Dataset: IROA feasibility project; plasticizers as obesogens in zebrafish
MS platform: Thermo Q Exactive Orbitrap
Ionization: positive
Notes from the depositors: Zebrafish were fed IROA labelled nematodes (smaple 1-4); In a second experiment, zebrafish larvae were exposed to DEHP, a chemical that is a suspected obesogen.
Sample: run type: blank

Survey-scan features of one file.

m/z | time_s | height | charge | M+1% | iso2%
82.519 | 443 | 1.7e4 | - | - | -
189.979 | 443 | 1.7e4 | - | - | -
77.999 | 443 | 7.3e4 | - | - | -
174.113 | 443 | 1.8e4 | - | - | -
91.054 | 443 | 2.4e4 | - | - | -
225.109 | 444 | 8.8e4 | 1 | 13 | -
102.064 | 444 | 2.4e4 | - | - | -
90.503 | 444 | 9.6e4 | - | - | -
302.195 | 444 | 5.1e4 | - | - | -
102.006 | 444 | 4.7e4 | - | - | -
199.128 | 445 | 4.1e4 | - | - | -
99.559 | 445 | 1.9e4 | - | - | -
227.983 | 445 | 2.0e4 | - | - | -
198.120 | 446 | 5.0e4 | - | - | -
167.106 | 446 | 1.8e4 | - | - | -
184.485 | 446 | 3.0e4 | - | - | -
314.179 | 447 | 4.0e4 | - | - | -
319.136 | 447 | 3.4e4 | - | - | -
206.135 | 447 | 2.7e4 | - | - | -
297.154 | 447 | 1.8e4 | - | - | -
81.501 | 447 | 1.6e4 | - | - | -
82.519 | 448 | 2.2e4 | - | - | -
99.558 | 448 | 2.1e4 | - | - | -
90.503 | 448 | 9.6e4 | - | - | -
99.506 | 448 | 2.4e4 | - | - | -
208.133 | 448 | 3.5e4 | - | - | -
91.524 | 449 | 1.3e5 | - | - | -
83.536 | 450 | 9.8e4 | - | - | -
102.091 | 450 | 4.8e4 | - | - | -
144.081 | 450 | 2.7e4 | - | - | -
83.037 | 451 | 7.7e4 | - | - | -
77.999 | 451 | 6.8e4 | - | - | -
136.112 | 451 | 4.0e4 | - | - | -
90.507 | 451 | 5.4e4 | - | - | -
82.019 | 451 | 3.6e4 | - | - | -
83.536 | 451 | 9.4e4 | - | - | -
90.505 | 452 | 9.5e4 | - | - | -
102.006 | 452 | 4.7e4 | - | - | -
349.183 | 452 | 8.5e4 | 1 | 16 | -
83.517 | 452 | 5.8e4 | - | - | -
183.077 | 452 | 2.8e4 | - | - | -
131.533 | 452 | 2.4e4 | - | - | -
155.986 | 452 | 1.7e4 | - | - | -
327.200 | 452 | 8.0e4 | - | - | -
83.037 | 452 | 7.4e4 | - | - | -
123.049 | 452 | 5.3e4 | - | - | -
222.148 | 453 | 2.5e4 | - | - | -
159.963 | 453 | 2.2e4 | - | - | -
109.022 | 453 | 8.2e4 | - | - | -
114.026 | 453 | 2.1e4 | - | - | -
194.175 | 454 | 1.3e5 | - | - | -
88.509 | 454 | 2.0e4 | - | - | -
90.504 | 454 | 8.7e4 | - | - | -
103.032 | 454 | 6.3e4 | - | - | -
111.091 | 454 | 1.6e4 | - | - | -
117.091 | 454 | 1.1e5 | - | - | -
73.532 | 454 | 6.3e4 | - | - | -
90.008 | 454 | 1.9e4 | - | - | -
131.106 | 455 | 1.3e5 | 1 | 10 | -
166.144 | 455 | 8.8e4 | 1 | 6 | -
180.159 | 455 | 2.3e4 | - | - | -
73.065 | 455 | 1.3e5 | - | - | -
83.037 | 455 | 7.4e4 | - | - | -
233.069 | 455 | 3.0e4 | - | - | -
99.557 | 455 | 2.7e4 | - | - | -
112.520 | 456 | 2.5e4 | - | - | -
83.536 | 456 | 1.0e5 | - | - | -
90.521 | 456 | 9.5e4 | - | - | -
90.503 | 456 | 8.4e4 | - | - | -
102.005 | 456 | 4.5e4 | - | - | -
243.182 | 456 | 4.1e4 | 2 | 34 | -
99.504 | 456 | 2.3e4 | - | - | -
78.999 | 456 | 2.0e4 | - | - | -
135.062 | 456 | 4.2e4 | - | - | -
123.554 | 457 | 8.3e4 | - | - | -
83.517 | 457 | 6.1e4 | - | - | -
114.549 | 457 | 1.7e4 | - | - | -
102.062 | 458 | 4.5e4 | - | - | -
136.112 | 458 | 2.0e4 | - | - | -
83.037 | 458 | 7.3e4 | - | - | -
147.030 | 458 | 5.0e4 | - | - | -
77.999 | 458 | 6.2e4 | - | - | -
213.111 | 458 | 1.8e4 | - | - | -
102.008 | 459 | 5.4e4 | - | - | -
99.505 | 459 | 2.3e4 | - | - | -
157.099 | 459 | 2.2e4 | - | - | -
83.536 | 459 | 9.2e4 | - | - | -
83.037 | 459 | 7.8e4 | - | - | -
73.532 | 460 | 6.3e4 | - | - | -
358.207 | 460 | 5.0e4 | 1 | 17 | -
363.161 | 460 | 2.7e4 | - | - | -
193.143 | 460 | 4.1e4 | - | - | -
82.519 | 460 | 2.3e4 | - | - | -
144.081 | 461 | 1.6e4 | - | - | -
83.037 | 461 | 7.3e4 | - | - | -
129.052 | 461 | 2.0e4 | - | - | -
99.526 | 461 | 2.3e4 | - | - | -
90.521 | 461 | 1.1e5 | - | - | -
100.011 | 461 | 2.5e4 | - | - | -
83.517 | 462 | 6.2e4 | - | - | -
